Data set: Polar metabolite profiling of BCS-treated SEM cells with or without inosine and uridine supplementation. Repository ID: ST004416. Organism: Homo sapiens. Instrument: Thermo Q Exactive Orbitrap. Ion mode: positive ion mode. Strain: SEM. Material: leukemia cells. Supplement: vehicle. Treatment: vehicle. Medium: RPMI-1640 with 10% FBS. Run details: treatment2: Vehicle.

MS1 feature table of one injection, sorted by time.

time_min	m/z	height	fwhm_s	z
10.95	351.054	7.7e4	9	-
10.95	393.102	7.5e4	52	-
10.95	242.175	7.3e4	33	-
10.95	449.069	7.0e4	9	-
10.95	438.095	6.6e4	36	-
10.95	431.059	6.5e4	12	-
10.95	337.087	6.0e4	18	-
10.97	350.326	7.1e4	100	-
10.97	162.040	6.4e4	33	-
10.97	229.034	5.9e4	16	-
10.97	337.000	5.4e4	6	-
10.99	307.077	6.1e5	15	1
10.99	225.072	4.3e5	69	-
10.99	229.045	2.2e5	18	-
10.99	507.098	2.0e5	20	-
10.99	412.389	1.5e5	243	-
10.99	265.111	1.3e5	48	-
10.99	174.998	1.2e5	14	-
10.99	526.431	8.0e4	147	-
10.99	458.307	7.4e4	91	-
10.99	255.008	6.9e4	11	-
10.99	445.097	6.7e4	26	-
10.99	420.085	6.5e4	12	-
10.99	375.091	6.3e4	8	-
10.99	242.066	6.2e4	9	-
10.99	200.040	6.1e4	20	-
10.99	153.091	5.6e4	32	-
10.99	373.076	5.6e4	18	-
10.99	269.038	5.5e4	12	-
11.01	175.144	3.1e5	21	-
11.01	236.051	1.2e5	14	-
11.01	529.080	8.7e4	25	-
11.01	124.040	7.8e4	41	-
11.01	506.257	7.2e4	18	-
11.01	189.196	6.9e4	65	-
11.01	157.989	6.9e4	13	-
11.01	130.123	6.3e4	67	-
11.01	158.081	5.5e4	28	-
11.01	435.075	5.2e4	11	-
11.02	195.025	4.8e5	15	1
11.02	164.067	3.6e5	21	-
11.02	400.088	2.0e5	20	-
11.02	156.991	1.3e5	14	-
11.02	125.038	1.1e5	27	-
11.02	263.049	8.6e4	51	-
11.02	204.087	7.9e4	40	-
11.02	140.034	6.2e4	32	-
11.04	366.066	7.3e5	20	1
11.04	123.040	6.8e5	21	-
11.04	619.165	5.4e5	14	1
11.04	82.014	1.3e5	16	-
11.04	345.042	1.3e5	29	-
11.04	286.055	8.6e4	41	-
11.04	379.086	5.8e4	16	-
11.04	388.048	5.6e4	11	-
11.06	277.103	5.4e5	16	1
11.06	613.158	3.0e5	14	1
11.06	321.092	2.7e5	5	-
11.06	239.066	2.3e5	9	-
11.06	259.092	1.8e5	15	-
11.06	590.089	1.4e5	14	-
11.06	348.056	9.5e4	47	-
11.06	228.975	9.3e4	15	-
11.06	155.045	7.2e4	93	-
11.06	518.257	6.3e4	153	-
11.06	393.066	6.2e4	20	-
11.06	388.254	6.2e4	15	-
11.06	214.071	5.8e4	11	-
11.06	158.986	5.6e4	9	-
11.06	196.061	5.6e4	14	-
11.08	190.035	5.0e5	96	-
11.08	363.053	2.4e5	46	-
11.08	340.087	2.0e5	26	-
11.08	270.002	6.4e4	6	-
11.08	193.054	5.8e4	12	-
11.08	732.552	5.5e4	21	-
11.08	434.092	5.2e4	9	-
11.10	322.076	7.5e5	21	1
11.10	310.086	1.9e5	13	-
11.10	231.061	1.1e5	57	-
11.10	264.047	1.0e5	45	-
11.10	204.154	8.4e4	28	-
11.10	495.096	8.2e4	20	-
11.10	124.041	7.7e4	15	-
11.10	152.071	5.3e4	63	-
11.12	641.148	5.6e4	6	-
11.12	166.065	5.3e4	11	-
11.14	467.996	7.4e4	17	-
11.14	244.045	5.9e4	9	-
11.14	490.140	5.3e4	22	-
11.16	248.076	2.9e5	14	-
11.16	454.096	2.3e5	14	1
11.16	263.054	1.2e5	33	-
11.16	144.029	7.8e4	53	-
11.18	172.024	1.2e5	34	-
11.20	427.087	9.2e5	21	-
11.20	433.039	5.4e5	20	-
11.20	409.077	4.2e5	31	-
11.20	319.077	3.6e5	19	1
11.20	164.103	1.2e5	48	-
11.20	432.042	1.2e5	18	-
11.20	148.080	7.6e4	18	-
11.20	117.113	7.2e4	14	-
11.20	112.087	6.6e4	55	-
11.20	294.115	5.4e4	12	-
11.22	263.087	7.9e5	14	1
11.22	245.077	3.5e5	14	-
11.22	455.021	1.2e5	21	-
11.22	409.098	8.1e4	38	-
11.22	442.099	6.8e4	14	-
11.22	164.920	6.2e4	9	-
11.26	312.092	5.5e5	17	-
11.26	249.071	3.4e5	14	-
11.26	415.028	1.1e5	35	-
11.26	532.132	7.9e4	28	-
11.26	434.042	7.7e4	24	-
11.26	194.066	6.8e4	15	-
11.26	165.018	6.0e4	41	-
11.26	419.113	5.6e4	8	-
11.26	449.013	5.4e4	6	-
11.28	277.055	2.9e5	19	-
11.28	183.029	2.5e5	19	-
11.28	337.076	6.0e4	18	-
11.28	106.086	5.8e4	58	-
11.28	188.116	5.6e4	11	-
11.28	376.087	5.4e4	15	-
11.30	411.113	1.7e5	22	-
11.30	262.888	7.3e4	11	-
11.30	333.021	6.6e4	20	-
11.30	212.087	6.1e4	28	-
11.30	259.022	5.6e4	14	-
11.32	486.109	1.6e5	13	-
11.32	274.055	8.0e4	20	-
11.32	118.065	5.8e4	24	-
11.32	129.066	5.8e4	12	-
11.32	187.024	5.7e4	21	-
11.34	215.081	1.3e5	27	-
11.34	318.053	1.1e5	30	-
11.34	299.039	8.1e4	25	-
11.34	219.050	7.2e4	20	-
11.34	313.095	5.8e4	12	-
11.36	335.060	1.3e5	33	-
11.36	213.123	5.6e4	12	-
11.38	356.082	2.7e5	48	-
11.38	364.098	2.4e5	17	-
11.38	193.034	7.3e4	17	-
11.38	337.329	5.4e4	9	-
11.38	137.065	5.3e4	11	-
11.38	445.035	5.2e4	14	-
11.40	118.090	5.2e4	15	-
11.42	317.049	8.9e5	26	-
11.42	256.030	3.2e5	14	-
11.42	370.097	9.0e4	42	-
11.42	698.970	7.3e4	14	-
11.42	142.086	6.0e4	137	-
11.42	452.103	5.4e4	19	-
11.42	269.211	5.4e4	20	-
11.44	389.032	7.8e5	19	1
11.44	523.972	3.5e5	21	1
11.44	297.056	3.2e5	18	1
11.44	230.990	8.6e4	17	-
11.44	289.980	6.7e4	15	-
11.44	621.938	6.2e4	18	-
11.44	516.120	6.0e4	103	-
11.44	251.047	5.9e4	69	-
11.44	139.003	5.6e4	7	-
11.44	514.121	5.3e4	17	-
11.44	502.244	5.2e4	32	-
11.46	547.972	9.4e5	20	1
11.46	405.006	1.6e5	20	-
11.46	528.926	1.0e5	19	-
11.46	97.027	9.6e4	19	-
11.46	375.053	6.8e4	30	-
11.46	310.310	5.9e4	137	-
11.46	569.953	5.9e4	15	-
11.46	280.100	5.5e4	13	-
11.46	170.081	5.1e4	20	-
11.48	444.031	3.4e5	25	-
11.48	97.029	1.2e5	24	-
11.48	352.087	1.2e5	31	-
11.48	990.916	9.1e4	13	-
11.48	349.040	6.9e4	19	-
11.50	506.960	2.9e5	38	-
11.50	310.008	1.2e5	22	-
11.50	292.981	7.8e4	19	-
11.50	524.125	6.1e4	22	-
11.50	506.257	5.6e4	128	-
11.50	732.552	5.1e4	17	-
11.52	503.006	2.5e5	21	1
11.52	280.066	7.7e4	13	-
11.52	524.956	7.0e4	18	-
11.52	236.998	5.8e4	13	-
11.52	564.998	5.5e4	14	-
11.52	176.995	5.5e4	8	-
11.52	383.217	5.2e4	35	-
11.54	269.029	1.5e5	33	-
11.56	357.042	2.8e5	30	-
11.58	364.203	7.2e4	15	-
11.58	205.155	6.7e4	19	-
11.58	246.061	6.6e4	25	-
